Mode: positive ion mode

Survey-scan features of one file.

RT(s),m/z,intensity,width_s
932,140.996,7.4e1,8
932,566.562,5.9e1,20
932,524.512,5.7e1,13
932,182.965,5.5e1,9
932,606.580,4.7e1,6
932,554.562,4.5e1,3
932,453.785,2.7e1,5
932,688.663,2.5e1,6
932,541.551,2.2e1,6
932,680.690,2.1e1,6
932,385.311,1.7e1,4
932,144.984,5.9e1,6
932,620.613,4.5e1,10
932,522.498,4.4e1,6
932,335.312,2.7e1,3
932,551.522,2.7e1,4
932,546.501,2.6e1,5
932,508.264,2.2e1,4
933,334.311,6.5e1,5
933,606.589,5.6e1,14
933,580.577,5.0e1,7
933,604.582,4.3e1,2
933,648.638,3.9e1,10
933,609.605,2.8e1,6
933,494.461,2.7e1,3
933,423.313,4.5e1,4
933,591.564,3.1e1,10
933,532.478,2.3e1,4
933,584.612,1.9e1,6
934,534.499,3.9e1,17
934,317.289,2.0e1,2
934,569.575,1.8e1,3
934,663.634,1.5e1,4
934,243.886,7.6e1,19
934,186.980,4.3e1,5
934,559.486,1.7e1,3
935,607.586,3.3e1,7
935,563.534,2.9e1,6
935,544.492,1.9e1,7
935,286.908,1.7e1,6
935,564.550,5.7e1,15
935,580.568,5.0e1,5
935,622.626,4.6e1,4
935,650.664,3.1e1,4
935,676.672,3.0e1,4
935,496.479,2.6e1,7
935,612.543,2.1e1,6
936,140.996,6.2e1,25
936,662.647,4.3e1,16
936,602.560,3.6e1,8
936,605.573,3.2e1,16
936,704.695,1.9e1,8
936,470.465,1.6e1,4
936,146.982,3.7e1,20
936,565.558,3.6e1,10
936,616.566,3.6e1,4
936,660.638,3.5e1,4
936,182.188,3.0e1,6
936,635.628,2.7e1,11
936,621.604,2.7e1,4
936,927.241,2.4e1,5
936,244.886,2.0e1,8
937,590.554,5.0e1,10
937,582.595,4.4e1,5
937,520.486,3.1e1,10
937,284.908,3.1e1,6
937,658.627,2.3e1,4
937,670.621,1.9e1,5
937,102.129,1.6e1,7
937,595.586,3.8e1,4
937,223.989,3.7e1,8
937,637.649,2.2e1,9
937,496.287,2.2e1,4
937,138.981,2.2e1,8
938,552.545,6.3e1,14
938,634.622,4.9e1,11
938,646.612,3.4e1,3
938,638.644,3.4e1,8
938,587.523,1.9e1,4
938,601.414,5.7e1,4
938,633.413,4.9e1,4
938,663.452,1.6e1,3
939,601.425,6.9e1,5
939,594.597,4.9e1,5
939,616.415,4.6e1,4
939,560.517,4.5e1,9
939,579.565,4.1e1,3
939,652.670,3.5e1,13
939,385.353,3.2e1,3
939,383.265,3.1e1,3
939,537.503,2.9e1,4
939,593.570,2.9e1,3
939,532.478,2.6e1,4
939,551.542,2.6e1,8
939,625.646,2.0e1,7
939,316.197,1.9e1,4
939,712.650,1.8e1,8
939,691.687,1.7e1,4
939,599.412,8.6e1,4
939,182.966,4.1e1,8
939,650.643,3.9e1,6
939,526.525,3.6e1,5
939,607.597,3.2e1,5
940,564.541,6.5e1,18
940,608.610,5.4e1,11
940,690.700,1.9e1,8
940,548.522,3.8e1,10
940,520.492,3.1e1,3
940,115.968,3.0e1,11
940,480.451,2.0e1,12
940,544.476,1.8e1,4
941,578.558,6.2e1,21
941,337.274,5.0e1,5
941,574.531,4.5e1,5
941,524.517,5.5e1,4
941,664.656,3.4e1,9
941,555.557,2.4e1,3
941,506.474,2.3e1,12
942,536.511,5.4e1,10
942,562.536,4.7e1,6
942,526.535,4.1e1,3
942,512.513,3.8e1,11
942,664.667,3.6e1,6
942,603.554,3.5e1,6
942,595.594,3.3e1,3
942,619.587,3.0e1,6
942,509.492,1.8e1,8
942,620.598,5.0e1,5
942,588.543,4.7e1,8
942,471.248,4.1e1,9
942,619.601,3.4e1,7
942,563.531,2.8e1,4
942,597.600,2.3e1,5
942,688.659,2.1e1,5
942,103.957,2.1e1,6
942,466.425,1.7e1,5
943,550.522,6.5e1,4
943,146.978,2.7e1,4
943,542.559,2.5e1,5
943,702.676,2.5e1,6
943,528.549,1.5e1,5
943,571.395,7.4e1,4
943,578.566,6.2e1,5
943,568.570,4.8e1,9
943,565.542,4.4e1,13
943,648.637,4.2e1,4
943,186.985,3.5e1,5
943,553.549,2.9e1,5
943,422.296,2.2e1,4
943,657.618,1.8e1,6
944,606.591,5.7e1,9
944,662.636,4.3e1,7
944,547.503,2.4e1,3
944,647.626,2.4e1,14
944,584.608,2.1e1,3
944,497.485,1.9e1,4
944,548.513,5.2e1,31
944,531.400,4.2e1,4
944,223.989,4.2e1,4
944,510.501,3.7e1,5
944,625.633,2.4e1,3
944,138.976,1.8e1,7
945,577.541,3.1e1,5
945,605.585,2.7e1,5
945,245.885,2.6e1,5
945,550.530,5.4e1,4
945,590.562,5.0e1,16
945,337.277,4.2e1,9
945,574.511,3.4e1,5
945,672.643,2.6e1,3
946,582.576,5.3e1,5
946,638.653,3.8e1,5
946,496.484,3.4e1,7
946,674.650,3.3e1,5
946,539.541,3.0e1,3
946,532.472,2.5e1,4
946,718.727,1.9e1,5
946,568.580,5.6e1,5
946,690.676,2.8e1,6
946,523.505,2.3e1,8
946,649.639,2.3e1,3
946,518.463,2.2e1,4
946,841.523,1.8e1,6
946,689.666,1.6e1,3
947,551.527,3.4e1,5
947,556.567,2.5e1,4
947,692.707,2.7e1,9
947,142.994,2.3e1,5
947,663.665,2.1e1,6
947,521.478,2.0e1,5
947,716.695,1.7e1,3
948,510.483,4.5e1,8
948,495.463,2.1e1,7
948,336.308,1.9e1,7
948,141.986,4.9e1,5
948,413.263,2.6e1,5
948,480.440,2.3e1,3
948,453.790,2.2e1,4
948,449.270,2.2e1,4
949,552.550,7.5e1,10
